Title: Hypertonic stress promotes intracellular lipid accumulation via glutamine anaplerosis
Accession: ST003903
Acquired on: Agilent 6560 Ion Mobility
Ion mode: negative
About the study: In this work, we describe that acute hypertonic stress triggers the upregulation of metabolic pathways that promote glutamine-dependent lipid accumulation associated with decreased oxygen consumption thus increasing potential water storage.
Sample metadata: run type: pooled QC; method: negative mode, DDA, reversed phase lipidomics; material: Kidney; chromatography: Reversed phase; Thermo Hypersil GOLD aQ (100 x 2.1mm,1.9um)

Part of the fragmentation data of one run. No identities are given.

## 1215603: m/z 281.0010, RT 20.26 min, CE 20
# STRONG (above 40% of base peak)
121.027 / 146.988 / 240.987 / 166.990 / 197.002 / 191.006 / 240.963
# MEDIUM (10-40%)
216.982 / 144.992 / 260.997 / 169.153
# WEAK (below 10%)
218.188 / 241.018 / 199.791 / 216.071 / 198.144 / 193.778 / 216.112 / 221.776 / 197.068 / 210.134 / 254.969

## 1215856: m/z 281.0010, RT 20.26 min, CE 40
# STRONG (above 40% of base peak)
116.993 / 128.985 / 212.961 / 137.021 / 164.997
# MEDIUM (10-40%)
149.018
# WEAK (below 10%)
136.866

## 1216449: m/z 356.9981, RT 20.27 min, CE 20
# STRONG (above 40% of base peak)
316.975 / 310.320 / 194.984 / 241.007 / 297.173 / 248.992 / 199.011 / 146.154 / 204.989
# MEDIUM (10-40%)
109.064 / 279.728 / 246.799 / 195.000 / 114.854 / 296.974 / 303.077 / 327.696
# WEAK (below 10%)
270.039 / 276.314 / 318.100 / 155.179 / 155.148

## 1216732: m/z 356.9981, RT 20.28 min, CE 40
# STRONG (above 40% of base peak)
276.985 / 252.984 / 168.205 / 178.004 / 212.990 / 225.981
# MEDIUM (10-40%)
154.987 / 202.989 / 127.074 / 216.992 / 194.226 / 301.005
# WEAK (below 10%)
228.942 / 303.727 / 222.983 / 249.154 / 351.715 / 319.733 / 190.146 / 271.342 / 349.743 / 292.049

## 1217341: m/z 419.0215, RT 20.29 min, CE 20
# STRONG (above 40% of base peak)
266.986 / 254.988 / 294.979 / 318.999
# MEDIUM (10-40%)
234.995 / 254.917 / 313.010 / 229.011 / 304.978 / 299.986 / 269.007 / 276.991 / 298.937 / 278.987 / 264.989 / 287.008 / 268.818 / 380.997 / 240.992 / 275.991 / 198.997 / 215.029

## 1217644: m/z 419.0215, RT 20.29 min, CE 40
# STRONG (above 40% of base peak)
234.995 / 228.991 / 154.993 / 140.997 / 181.002
# MEDIUM (10-40%)
226.981 / 276.987 / 184.999 / 157.911 / 155.009 / 341.341 / 262.951 / 302.242 / 258.991
# WEAK (below 10%)
244.979 / 340.834 / 295.063 / 191.024 / 143.135 / 255.044 / 281.062 / 134.171

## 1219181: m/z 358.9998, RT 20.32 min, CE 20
# STRONG (above 40% of base peak)
254.981 / 198.997 / 206.987 / 298.993 / 270.999 / 137.062 / 242.990 / 164.996
# MEDIUM (10-40%)
283.166 / 187.096 / 338.984 / 222.997 / 139.110 / 291.083 / 330.901 / 319.235 / 187.109
# WEAK (below 10%)
101.895 / 193.223 / 307.335 / 223.015 / 207.020

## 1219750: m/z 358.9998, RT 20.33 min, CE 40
# STRONG (above 40% of base peak)
160.018 / 178.993 / 299.000 / 166.989 / 161.001
# MEDIUM (10-40%)
186.997 / 202.985 / 239.821 / 290.992 / 256.084
# WEAK (below 10%)
187.052 / 314.266 / 138.874 / 345.826 / 231.067 / 180.104 / 272.995 / 193.108 / 148.149 / 267.315

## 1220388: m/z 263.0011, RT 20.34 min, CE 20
# STRONG (above 40% of base peak)
222.988 / 103.000 / 145.006 / 128.993 / 131.013 / 243.000 / 154.991
# MEDIUM (10-40%)
151.002 / 194.986 / 259.974
# WEAK (below 10%)
149.196 / 132.177 / 149.005 / 135.874 / 141.828 / 218.999 / 149.149 / 226.864 / 224.248 / 100.901

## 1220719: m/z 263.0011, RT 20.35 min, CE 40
# STRONG (above 40% of base peak)
128.994 / 116.993
# MEDIUM (10-40%)
209.187 / 161.178 / 210.037
# WEAK (below 10%)
180.926 / 155.929 / 133.081 / 145.982 / 146.903 / 257.767 / 127.063 / 120.938 / 218.989 / 181.015 / 120.984 / 148.123 / 180.090 / 230.177 / 238.952

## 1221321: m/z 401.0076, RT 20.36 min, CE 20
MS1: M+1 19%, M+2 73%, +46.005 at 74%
# STRONG (above 40% of base peak)
256.983 / 316.998 / 228.989 / 274.998 / 178.079 / 125.096 / 226.991 / 191.992 / 214.008 / 292.981 / 268.994 / 324.989 / 320.150 / 358.088 / 260.994 / 257.006
# MEDIUM (10-40%)
276.994 / 210.992 / 263.979 / 340.982 / 300.902 / 334.976

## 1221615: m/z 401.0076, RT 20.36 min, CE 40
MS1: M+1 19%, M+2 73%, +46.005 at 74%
# STRONG (above 40% of base peak)
190.989 / 229.990 / 194.985 / 197.002 / 167.009 / 256.986
# MEDIUM (10-40%)
270.263 / 226.994 / 198.986 / 179.010 / 277.009 / 217.003 / 244.989 / 179.122 / 121.065 / 191.015 / 214.995
# WEAK (below 10%)
152.994 / 230.053 / 145.076 / 246.069 / 220.866

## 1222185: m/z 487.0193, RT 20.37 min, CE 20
# STRONG (above 40% of base peak)
343.004 / 367.006 / 112.983 / 387.005 / 346.977 / 399.130 / 398.988 / 346.992 / 341.027 / 292.990 / 201.017
# MEDIUM (10-40%)
340.982 / 363.006 / 235.022 / 244.978 / 283.018 / 426.996 / 230.987 / 202.977 / 336.018 / 362.253 / 299.005

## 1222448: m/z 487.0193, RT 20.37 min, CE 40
# STRONG (above 40% of base peak)
318.998 / 177.092 / 314.988 / 316.979 / 290.999 / 322.992 / 135.067 / 252.985 / 302.976 / 228.986 / 233.059 / 125.098 / 272.995 / 159.007 / 370.993
# MEDIUM (10-40%)
156.000 / 358.962 / 270.994 / 204.087 / 398.990 / 274.992 / 266.989

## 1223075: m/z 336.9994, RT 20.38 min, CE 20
# STRONG (above 40% of base peak)
296.980 / 268.978 / 273.036 / 316.982 / 126.913 / 220.987 / 317.044 / 274.992 / 266.982 / 154.992 / 213.011 / 233.008
# MEDIUM (10-40%)
231.872 / 257.001 / 289.011 / 263.119 / 163.110 / 235.011 / 233.898 / 320.965 / 330.920
# WEAK (below 10%)
299.366

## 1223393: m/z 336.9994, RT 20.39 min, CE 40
# STRONG (above 40% of base peak)
108.993 / 154.989 / 123.001 / 279.017 / 138.981
# MEDIUM (10-40%)
170.989 / 233.798 / 132.997
# WEAK (below 10%)
141.071 / 312.704 / 124.858 / 187.871 / 219.113 / 319.186 / 335.298 / 126.863 / 164.853 / 233.871 / 108.870 / 200.887 / 161.805 / 319.776

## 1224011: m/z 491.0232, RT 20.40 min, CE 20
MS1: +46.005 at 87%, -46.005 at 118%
# STRONG (above 40% of base peak)
343.005 / 168.986 / 261.105 / 443.046 / 239.050 / 351.019 / 302.993 / 470.994 / 179.015 / 233.006 / 390.977 / 255.011 / 182.059 / 386.977 / 290.986 / 362.993
# MEDIUM (10-40%)
412.986 / 326.027 / 382.995 / 371.010 / 482.187 / 320.004

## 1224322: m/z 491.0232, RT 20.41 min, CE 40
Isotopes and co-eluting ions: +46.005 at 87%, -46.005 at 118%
# STRONG (above 40% of base peak)
344.971 / 229.964 / 324.990 / 218.987 / 258.989 / 143.013 / 366.974 / 445.438 / 355.081 / 287.011 / 347.032
# MEDIUM (10-40%)
238.996 / 213.021 / 127.040 / 298.992 / 246.991 / 316.980 / 223.151 / 254.989 / 226.994 / 308.000 / 466.377

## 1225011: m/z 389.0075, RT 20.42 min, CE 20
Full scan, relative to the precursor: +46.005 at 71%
# STRONG (above 40% of base peak)
328.987 / 244.981
# MEDIUM (10-40%)
257.008 / 190.989 / 288.998 / 223.033 / 207.001 / 329.020 / 265.994 / 336.016 / 327.127 / 223.208 / 140.997 / 308.988 / 349.008 / 221.008
# WEAK (below 10%)
348.976 / 260.998 / 322.056 / 276.990 / 288.749 / 228.022

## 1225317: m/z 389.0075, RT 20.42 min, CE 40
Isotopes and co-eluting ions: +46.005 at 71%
# STRONG (above 40% of base peak)
207.174 / 181.005 / 216.990 / 234.998 / 149.002 / 205.006 / 285.001 / 240.983 / 242.987
# MEDIUM (10-40%)
267.001 / 136.993 / 128.995 / 249.010 / 300.999
# WEAK (below 10%)
125.072 / 179.969 / 218.855 / 118.970 / 100.137 / 261.239 / 153.977 / 329.738

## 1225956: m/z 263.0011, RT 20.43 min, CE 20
# STRONG (above 40% of base peak)
242.988 / 173.004 / 243.005 / 159.005 / 194.985
# MEDIUM (10-40%)
203.011 / 155.031 / 222.994 / 183.002
# WEAK (below 10%)
105.879 / 161.014 / 208.243 / 167.835

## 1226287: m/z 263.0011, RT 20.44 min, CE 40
# STRONG (above 40% of base peak)
166.990 / 116.996 / 202.984
# MEDIUM (10-40%)
220.844 / 129.868
# WEAK (below 10%)
160.975 / 121.977 / 128.888 / 197.791 / 140.102 / 196.980 / 257.231 / 201.935

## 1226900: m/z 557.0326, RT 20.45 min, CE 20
# STRONG (above 40% of base peak)
311.011 / 384.011 / 369.034 / 537.013 / 145.008 / 518.023 / 374.996 / 511.007 / 395.006 / 317.989 / 433.023 / 372.891 / 476.977 / 301.007 / 161.037 / 369.006 / 382.988 / 110.016 / 331.021 / 289.005 / 430.988 / 353.125

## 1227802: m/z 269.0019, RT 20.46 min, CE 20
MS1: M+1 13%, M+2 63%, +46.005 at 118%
# STRONG (above 40% of base peak)
248.980 / 108.989
# MEDIUM (10-40%)
188.992 / 192.986 / 115.000 / 228.992
# WEAK (below 10%)
118.993 / 184.833 / 234.185 / 150.072

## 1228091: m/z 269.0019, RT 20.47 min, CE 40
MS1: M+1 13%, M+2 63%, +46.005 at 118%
# STRONG (above 40% of base peak)
115.019 / 120.990 / 116.996
# MEDIUM (10-40%)
178.993 / 200.992 / 207.246 / 217.167
# WEAK (below 10%)
140.997 / 166.034 / 115.851 / 204.169 / 121.034 / 161.986 / 115.060 / 162.172 / 236.922 / 255.066

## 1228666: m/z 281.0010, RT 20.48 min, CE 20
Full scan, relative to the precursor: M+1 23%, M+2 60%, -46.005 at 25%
# STRONG (above 40% of base peak)
240.990 / 116.993 / 260.982 / 260.998 / 194.990
# MEDIUM (10-40%)
182.144
# WEAK (below 10%)
179.885 / 229.923 / 221.207 / 117.153 / 114.136

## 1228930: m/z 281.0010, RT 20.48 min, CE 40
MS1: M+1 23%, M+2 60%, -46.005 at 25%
# STRONG (above 40% of base peak)
108.991 / 126.998
# WEAK (below 10%)
157.858 / 247.784 / 170.821 / 224.081 / 213.153 / 254.206 / 197.962 / 217.823 / 136.082 / 147.891 / 114.032 / 127.043 / 197.899 / 203.990 / 237.081 / 250.111 / 172.214 / 217.013

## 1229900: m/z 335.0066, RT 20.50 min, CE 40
# STRONG (above 40% of base peak)
178.992 / 130.992
# MEDIUM (10-40%)
294.104 / 227.012 / 116.994
# WEAK (below 10%)
226.853 / 140.997

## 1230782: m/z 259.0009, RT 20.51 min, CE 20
# STRONG (above 40% of base peak)
210.978 / 128.993
# MEDIUM (10-40%)
172.981 / 155.135 / 232.820 / 208.243 / 129.042 / 216.041 / 165.810 / 203.256
# WEAK (below 10%)
251.862 / 140.881 / 107.148 / 187.000 / 183.154 / 255.294 / 129.932 / 156.011 / 190.986 / 212.767 / 247.068 / 191.063

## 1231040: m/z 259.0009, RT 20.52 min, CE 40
# STRONG (above 40% of base peak)
152.992 / 116.995 / 178.995
# MEDIUM (10-40%)
144.163
# WEAK (below 10%)
241.961 / 130.992 / 114.121 / 173.787 / 113.028 / 256.863 / 111.856 / 100.068 / 178.076 / 157.980 / 226.199 / 229.842

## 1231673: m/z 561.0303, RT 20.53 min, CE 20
# STRONG (above 40% of base peak)
416.996 / 356.995 / 185.023 / 432.973 / 436.983 / 254.984 / 400.967 / 280.983 / 178.995 / 255.011 / 376.998 / 420.991 / 185.081 / 155.108 / 292.998 / 455.184 / 145.009 / 396.979 / 375.011 / 193.086 / 330.981 / 174.985

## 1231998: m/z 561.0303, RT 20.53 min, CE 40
# STRONG (above 40% of base peak)
279.810 / 336.984 / 146.980 / 312.990 / 306.999 / 474.973 / 468.024 / 247.022 / 288.991 / 226.991 / 313.983 / 190.985 / 356.979 / 104.993 / 340.984 / 179.982 / 167.071 / 371.000 / 264.985 / 154.989 / 363.992 / 277.002

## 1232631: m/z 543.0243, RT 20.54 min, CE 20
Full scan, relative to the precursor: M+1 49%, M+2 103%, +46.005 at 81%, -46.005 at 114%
# STRONG (above 40% of base peak)
309.278 / 138.032 / 349.004 / 419.030 / 117.073 / 341.079 / 372.985 / 397.009 / 381.008 / 333.011 / 489.012 / 170.986 / 254.987 / 443.001 / 311.012 / 290.991 / 522.974 / 345.026 / 312.991 / 219.006 / 139.074 / 324.989

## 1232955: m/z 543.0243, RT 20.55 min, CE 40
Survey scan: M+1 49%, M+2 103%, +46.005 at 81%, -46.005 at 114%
# STRONG (above 40% of base peak)
233.989 / 266.997 / 149.099 / 374.969 / 259.020 / 132.987 / 270.995 / 351.006 / 274.019 / 312.994 / 292.989 / 196.982 / 279.025 / 354.999 / 329.992 / 315.000 / 249.014 / 287.987 / 384.049 / 352.988 / 325.255 / 340.985

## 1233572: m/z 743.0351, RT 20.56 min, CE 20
# STRONG (above 40% of base peak)
458.089 / 683.090 / 440.988 / 327.022 / 618.991 / 236.992 / 410.987 / 136.985 / 473.000 / 438.996 / 269.106 / 585.965 / 426.077 / 614.985 / 223.099 / 538.995 / 490.983 / 535.017 / 400.966 / 187.019 / 479.004 / 282.978

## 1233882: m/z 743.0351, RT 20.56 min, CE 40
# STRONG (above 40% of base peak)
499.017 / 281.002 / 536.993 / 400.981 / 278.984 / 154.990 / 151.040 / 685.950 / 493.289 / 482.000 / 281.249 / 305.009 / 236.003 / 372.962 / 284.991 / 360.984 / 538.999 / 489.802 / 639.017 / 477.011 / 577.024 / 174.998

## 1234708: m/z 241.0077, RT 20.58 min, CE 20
# STRONG (above 40% of base peak)
201.165 / 113.059 / 192.987
# MEDIUM (10-40%)
162.997 / 168.877 / 198.873 / 125.929 / 106.007 / 233.042 / 220.215 / 204.090 / 162.061 / 210.184 / 184.087 / 214.786
# WEAK (below 10%)
211.032 / 156.072 / 159.992

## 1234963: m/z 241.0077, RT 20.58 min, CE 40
# STRONG (above 40% of base peak)
213.920 / 154.806 / 148.860 / 178.842 / 103.095
# MEDIUM (10-40%)
175.018 / 105.874 / 207.110 / 221.024 / 218.799 / 136.972 / 181.039 / 186.862 / 183.023

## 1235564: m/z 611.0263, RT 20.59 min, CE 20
# STRONG (above 40% of base peak)
197.026 / 234.988 / 339.017 / 292.021 / 447.002 / 336.978 / 361.010 / 494.518 / 409.007 / 133.062 / 335.131 / 105.017 / 391.990 / 201.077 / 284.010 / 358.982 / 386.978 / 256.981 / 306.974 / 388.328 / 114.032 / 402.978

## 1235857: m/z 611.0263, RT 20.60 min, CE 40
# STRONG (above 40% of base peak)
338.996 / 144.995 / 180.989 / 277.992 / 132.990 / 232.986 / 195.176 / 302.987 / 328.972 / 135.007 / 339.022 / 320.992 / 111.078 / 131.007 / 366.976 / 406.996 / 173.001 / 565.586 / 402.002 / 411.970 / 376.981 / 240.991

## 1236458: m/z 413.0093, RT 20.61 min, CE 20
# STRONG (above 40% of base peak)
316.978 / 413.010 / 149.021 / 230.999 / 187.092 / 101.000 / 158.988 / 264.989 / 186.994 / 254.987 / 235.000 / 249.024 / 304.979 / 328.974 / 285.130
# MEDIUM (10-40%)
244.990 / 395.293 / 281.002 / 248.999 / 377.305 / 253.008 / 149.047

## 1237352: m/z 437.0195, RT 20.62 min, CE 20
# STRONG (above 40% of base peak)
272.995 / 292.997 / 263.012
# MEDIUM (10-40%)
356.979 / 348.990 / 252.984 / 313.995 / 290.997 / 368.977 / 220.983 / 249.013 / 260.981 / 367.065 / 322.993 / 226.003 / 266.980 / 349.100 / 294.985
# WEAK (below 10%)
291.140 / 275.927 / 171.139 / 220.019

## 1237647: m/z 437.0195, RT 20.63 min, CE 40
# STRONG (above 40% of base peak)
305.050 / 245.992 / 252.988 / 166.992 / 218.989 / 240.991 / 250.988 / 296.995
# MEDIUM (10-40%)
264.979 / 202.985 / 241.998 / 233.024 / 128.994 / 316.996 / 199.000 / 387.299 / 242.985 / 179.228
# WEAK (below 10%)
271.791 / 401.941 / 300.233 / 140.997

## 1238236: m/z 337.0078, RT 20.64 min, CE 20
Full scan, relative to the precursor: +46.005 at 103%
# STRONG (above 40% of base peak)
195.157 / 151.041 / 277.004 / 181.008 / 168.989 / 157.997 / 116.995
# MEDIUM (10-40%)
113.002 / 211.038 / 293.283 / 216.992 / 218.984 / 292.102
# WEAK (below 10%)
183.158 / 198.104 / 111.841 / 205.263 / 247.724 / 172.123 / 248.299 / 113.031 / 316.987

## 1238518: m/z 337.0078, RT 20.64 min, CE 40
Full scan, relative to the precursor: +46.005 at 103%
# STRONG (above 40% of base peak)
181.000 / 140.993 / 152.995 / 193.996 / 108.992 / 101.001
# MEDIUM (10-40%)
236.994 / 225.186 / 183.866 / 191.977 / 333.982
# WEAK (below 10%)
166.042 / 282.707 / 226.942 / 256.071 / 253.232 / 275.061 / 230.965 / 316.120 / 250.017 / 165.094 / 254.717

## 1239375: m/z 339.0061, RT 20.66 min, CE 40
# STRONG (above 40% of base peak)
166.994 / 278.990 / 176.993 / 147.004 / 183.014 / 140.998
# MEDIUM (10-40%)
163.007 / 203.196
# WEAK (below 10%)
116.991 / 211.104 / 185.136 / 228.201 / 331.053 / 257.003 / 177.021 / 270.753 / 155.027 / 235.128 / 269.319 / 202.004 / 158.111 / 304.095

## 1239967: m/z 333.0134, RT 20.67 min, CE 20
# STRONG (above 40% of base peak)
292.993 / 228.988 / 222.980 / 243.015 / 248.988 / 151.112
# MEDIUM (10-40%)
226.995 / 176.997 / 241.980 / 272.977 / 190.187 / 128.995 / 185.000 / 312.986
# WEAK (below 10%)
113.020 / 248.250 / 306.367 / 137.946 / 249.019 / 107.909 / 299.932 / 225.214

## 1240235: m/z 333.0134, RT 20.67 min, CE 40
# STRONG (above 40% of base peak)
140.998 / 178.992 / 211.991 / 235.994 / 116.996
# MEDIUM (10-40%)
194.985 / 176.996 / 252.983 / 170.135
# WEAK (below 10%)
142.939 / 212.048

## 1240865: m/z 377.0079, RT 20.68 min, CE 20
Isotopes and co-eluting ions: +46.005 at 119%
# STRONG (above 40% of base peak)
109.062 / 217.029 / 333.277 / 296.983 / 337.046 / 236.999 / 255.017 / 113.055 / 290.987 / 132.990
# MEDIUM (10-40%)
206.980 / 343.174 / 343.340 / 342.405 / 289.147 / 109.875 / 212.999 / 317.986 / 316.980 / 357.372 / 361.835 / 175.786

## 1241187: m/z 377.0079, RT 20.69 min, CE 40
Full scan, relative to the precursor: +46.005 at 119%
# STRONG (above 40% of base peak)
276.982 / 116.995 / 202.993 / 142.995 / 240.985 / 187.133 / 153.999 / 122.002 / 154.931 / 153.012
# MEDIUM (10-40%)
236.998 / 232.986 / 179.872 / 186.012
# WEAK (below 10%)
349.015 / 238.251 / 220.902 / 226.246 / 342.286 / 271.228 / 219.942 / 315.081

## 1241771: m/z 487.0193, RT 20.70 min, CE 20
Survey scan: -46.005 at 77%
# STRONG (above 40% of base peak)
467.028 / 180.988 / 302.983 / 260.996 / 342.977 / 143.069 / 342.996 / 407.005 / 426.980 / 410.017 / 372.991 / 292.977 / 183.039 / 356.007 / 322.977
# MEDIUM (10-40%)
322.995 / 363.017 / 370.993 / 427.003 / 273.001 / 139.112 / 295.991

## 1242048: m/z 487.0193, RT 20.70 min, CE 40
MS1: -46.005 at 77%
# STRONG (above 40% of base peak)
302.985 / 168.992 / 282.984 / 322.999 / 180.985
# MEDIUM (10-40%)
263.981 / 259.013 / 254.984 / 262.988 / 226.980 / 280.981 / 287.981 / 287.223 / 301.024 / 202.990 / 326.986 / 329.050 / 330.136 / 388.978
# WEAK (below 10%)
241.282 / 434.223 / 341.669

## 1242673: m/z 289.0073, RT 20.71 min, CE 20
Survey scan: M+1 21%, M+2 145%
# STRONG (above 40% of base peak)
228.981 / 260.988 / 190.991 / 248.996 / 132.989 / 130.989 / 200.998
# MEDIUM (10-40%)
181.113 / 131.004 / 274.283 / 119.137 / 163.979 / 229.026
# WEAK (below 10%)
195.179 / 253.215 / 199.257 / 242.174 / 206.201 / 155.977 / 220.804 / 104.953 / 184.149

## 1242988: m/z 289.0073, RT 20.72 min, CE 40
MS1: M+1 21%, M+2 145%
# STRONG (above 40% of base peak)
221.000 / 213.985
# MEDIUM (10-40%)
182.097 / 179.102 / 263.751 / 167.997 / 165.984 / 151.819 / 170.807 / 286.308 / 283.216 / 257.878 / 224.143 / 103.923 / 233.743 / 136.894 / 211.987 / 250.176 / 197.190 / 137.029 / 146.995 / 158.816

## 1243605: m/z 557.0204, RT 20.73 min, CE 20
# STRONG (above 40% of base peak)
350.985 / 389.006 / 199.100 / 226.984 / 429.017 / 328.018 / 126.998 / 329.985 / 395.030 / 304.963 / 305.986 / 295.036 / 371.018 / 322.993 / 537.687 / 241.008 / 377.006
# MEDIUM (10-40%)
408.985 / 448.985 / 258.066 / 360.976 / 513.009

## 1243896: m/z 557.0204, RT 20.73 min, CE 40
# STRONG (above 40% of base peak)
208.999 / 275.957 / 343.009 / 277.008 / 260.976 / 250.992 / 186.997 / 223.001 / 139.075 / 388.977 / 276.985 / 142.994 / 326.987 / 313.033 / 112.977 / 213.073 / 456.995 / 392.973 / 307.001 / 386.965 / 372.997 / 326.264

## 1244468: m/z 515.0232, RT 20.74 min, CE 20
# STRONG (above 40% of base peak)
145.007 / 262.862 / 515.023 / 321.009 / 390.982 / 226.995 / 239.187 / 160.997 / 311.011 / 430.992 / 427.033 / 214.991 / 395.011 / 106.994 / 282.983 / 146.062 / 302.984 / 234.979
# MEDIUM (10-40%)
310.985 / 183.989 / 319.188 / 315.008

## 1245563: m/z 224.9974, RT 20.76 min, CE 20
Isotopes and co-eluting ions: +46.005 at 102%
# STRONG (above 40% of base peak)
113.002 / 115.000
# MEDIUM (10-40%)
197.137 / 113.024 / 151.049 / 176.834 / 118.012 / 184.205 / 131.064
# WEAK (below 10%)
148.992 / 167.902 / 177.839 / 196.980 / 200.823 / 147.135 / 214.119 / 184.125 / 172.164 / 211.916 / 218.891 / 136.914 / 122.835

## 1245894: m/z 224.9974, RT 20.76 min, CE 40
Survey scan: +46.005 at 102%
# STRONG (above 40% of base peak)
128.999 / 178.217
# MEDIUM (10-40%)
158.190 / 152.170 / 201.234 / 112.039 / 105.856 / 100.077 / 209.856
# WEAK (below 10%)
164.987 / 168.146 / 174.972 / 175.202 / 203.876 / 135.920 / 177.126 / 177.964 / 195.777 / 188.997 / 151.827 / 121.084 / 158.838

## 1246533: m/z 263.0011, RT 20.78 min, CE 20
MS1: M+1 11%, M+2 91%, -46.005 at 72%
# STRONG (above 40% of base peak)
202.991 / 159.005 / 166.992 / 198.986
# MEDIUM (10-40%)
244.053 / 174.926 / 220.081 / 191.000
# WEAK (below 10%)
223.246 / 223.140 / 185.154 / 111.110 / 196.176 / 146.989 / 117.865 / 174.815 / 216.818 / 157.985 / 207.882 / 256.858 / 114.061 / 249.078

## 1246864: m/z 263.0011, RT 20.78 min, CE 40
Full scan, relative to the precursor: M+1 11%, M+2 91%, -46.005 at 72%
# STRONG (above 40% of base peak)
198.046 / 126.104 / 218.767 / 112.965 / 207.776 / 129.952 / 194.039 / 227.740 / 171.071 / 254.861 / 101.120 / 116.905
# MEDIUM (10-40%)
109.963 / 156.929 / 250.803 / 122.034 / 241.163 / 241.194 / 109.147 / 179.056 / 189.878 / 224.847

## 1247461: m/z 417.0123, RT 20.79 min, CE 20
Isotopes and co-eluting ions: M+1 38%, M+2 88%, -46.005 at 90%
# STRONG (above 40% of base peak)
171.103 / 329.088 / 271.030 / 312.993 / 238.011 / 272.995 / 236.994 / 293.002 / 144.992 / 297.983 / 178.988 / 170.985 / 290.983 / 317.005 / 273.021
# MEDIUM (10-40%)
244.985 / 166.993 / 357.431 / 235.090 / 246.898 / 118.893 / 356.978

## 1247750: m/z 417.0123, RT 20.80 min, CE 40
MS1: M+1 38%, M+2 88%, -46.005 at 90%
# STRONG (above 40% of base peak)
250.066 / 178.988 / 316.984 / 111.001 / 306.982 / 173.998 / 140.994
# MEDIUM (10-40%)
185.117 / 120.986 / 268.978 / 135.079 / 272.995 / 275.974 / 198.060 / 269.000 / 334.821 / 221.227 / 217.013
# WEAK (below 10%)
305.230 / 249.992 / 199.909 / 161.001
